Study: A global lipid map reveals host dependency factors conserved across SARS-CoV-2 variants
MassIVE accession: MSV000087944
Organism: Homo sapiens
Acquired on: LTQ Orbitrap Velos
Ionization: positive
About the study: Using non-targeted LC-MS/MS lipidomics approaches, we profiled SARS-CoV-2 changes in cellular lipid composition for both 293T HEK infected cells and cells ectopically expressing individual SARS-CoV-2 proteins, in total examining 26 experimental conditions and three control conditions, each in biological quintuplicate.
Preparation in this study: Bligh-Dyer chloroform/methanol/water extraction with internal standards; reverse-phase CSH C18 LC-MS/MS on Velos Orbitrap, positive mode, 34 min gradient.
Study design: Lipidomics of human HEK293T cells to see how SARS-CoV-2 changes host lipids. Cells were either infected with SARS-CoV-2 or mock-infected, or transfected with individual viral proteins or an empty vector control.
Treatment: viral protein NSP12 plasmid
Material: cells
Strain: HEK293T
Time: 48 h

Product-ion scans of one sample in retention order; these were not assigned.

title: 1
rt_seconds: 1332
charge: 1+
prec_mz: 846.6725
moz: [661.6268, 788.6531, 184.0278, 787.5826]
RelativeIntensity: [100.00, 48.97, 12.34, 3.24]

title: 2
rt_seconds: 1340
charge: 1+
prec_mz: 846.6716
moz: [661.6453, 788.6138, 705.5870, 787.7070]
RelativeIntensity: [100.00, 55.71, 52.93, 4.36]

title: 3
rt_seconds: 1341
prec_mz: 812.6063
moz: [146.9825, 628.5386, 752.5314, 629.5417, 753.5349, 606.5566, 812.6086, 607.5594, 627.5353, 184.0742, 147.9859, 605.5527, 751.5276]
RelativeIntensity: [100.00, 75.39, 58.89, 36.96, 33.25, 28.98, 27.76, 16.05, 14.56, 14.12, 6.48, 5.33, 4.34]

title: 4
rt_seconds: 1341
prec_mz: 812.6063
moz: [752.8754, 753.6533, 751.7740, 628.6676, 629.6575]
RelativeIntensity: [100.00, 19.04, 12.81, 11.88, 4.62]

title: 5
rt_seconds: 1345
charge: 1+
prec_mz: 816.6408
moz: [184.0558, 185.0648, 186.0413, 772.6283]
RelativeIntensity: [100.00, 18.40, 3.34, 3.09]

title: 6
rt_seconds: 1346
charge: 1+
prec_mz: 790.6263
moz: [184.0743, 185.0779, 186.0787]
RelativeIntensity: [100.00, 19.63, 5.74]

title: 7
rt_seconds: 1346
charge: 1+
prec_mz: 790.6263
moz: [184.0691, 185.1010, 506.3560, 747.6140, 746.6024, 186.1168, 441.3690, 508.3344]
RelativeIntensity: [100.00, 20.36, 12.01, 8.91, 6.01, 5.30, 3.97, 3.20]

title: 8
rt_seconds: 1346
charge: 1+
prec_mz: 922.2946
moz: [837.7356, 837.0972, 355.1239, 371.1832, 445.0460, 862.8619, 840.6047, 864.7682, 341.0418, 429.1329, 854.7150, 772.5371, 811.6771, 904.6060, 863.7875, 812.7034, 752.5485, 284.9834, 267.1495, 299.2349, 445.6813, 737.6313, 905.6385, 810.7789, 519.0426, 903.8568, 597.3138, 481.1452]
RelativeIntensity: [100.00, 64.70, 50.15, 47.73, 41.16, 26.34, 25.12, 23.96, 20.90, 18.04, 17.00, 16.96, 16.63, 16.15, 14.94, 14.55, 14.22, 11.77, 10.57, 8.78, 7.50, 7.06, 7.00, 6.85, 6.80, 6.76, 6.60, 5.88]

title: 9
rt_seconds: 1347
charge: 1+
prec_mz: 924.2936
moz: [864.5528, 866.7394, 373.2303, 842.6016, 357.1091, 445.1279, 267.1137, 503.0972, 354.9855, 356.0821, 755.8787, 837.5251, 429.1282, 760.8334, 341.1217, 628.5251, 906.6652, 567.4744, 446.2790, 798.6302, 641.8535, 806.5588, 839.9631, 865.6185, 281.1152, 609.6126, 905.7062, 520.0836]
RelativeIntensity: [100.00, 75.49, 74.31, 60.10, 50.85, 43.28, 42.85, 41.85, 39.10, 38.97, 33.36, 31.13, 28.38, 27.13, 23.74, 23.27, 21.77, 21.60, 21.46, 21.31, 20.31, 20.13, 20.03, 17.79, 17.35, 16.92, 15.81, 15.72]

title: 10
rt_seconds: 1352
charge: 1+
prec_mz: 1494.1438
moz: [748.5742, 606.6925, 747.7935, 605.7368, 607.6202, 734.6079, 1462.7078, 745.8572, 790.6859, 718.7505, 705.2611, 774.5041, 747.0458]
RelativeIntensity: [100.00, 97.07, 77.73, 72.56, 56.20, 53.22, 30.25, 27.69, 18.79, 16.42, 13.07, 12.30, 5.13]

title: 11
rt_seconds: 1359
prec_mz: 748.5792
moz: [607.5892, 606.6108, 184.0286, 605.5855]
RelativeIntensity: [100.00, 13.90, 11.61, 9.52]

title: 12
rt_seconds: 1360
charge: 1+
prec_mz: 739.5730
moz: [695.6215, 696.6338, 558.6288, 264.3298, 559.6435, 577.6662, 400.3759, 576.6804, 265.3144, 164.1061, 483.4261, 560.7061, 561.7505, 615.7096, 414.3624, 597.6313, 459.3013]
RelativeIntensity: [100.00, 75.46, 24.76, 22.74, 18.75, 12.47, 10.39, 8.45, 6.69, 4.87, 4.77, 4.17, 3.97, 3.93, 3.87, 3.45, 3.10]
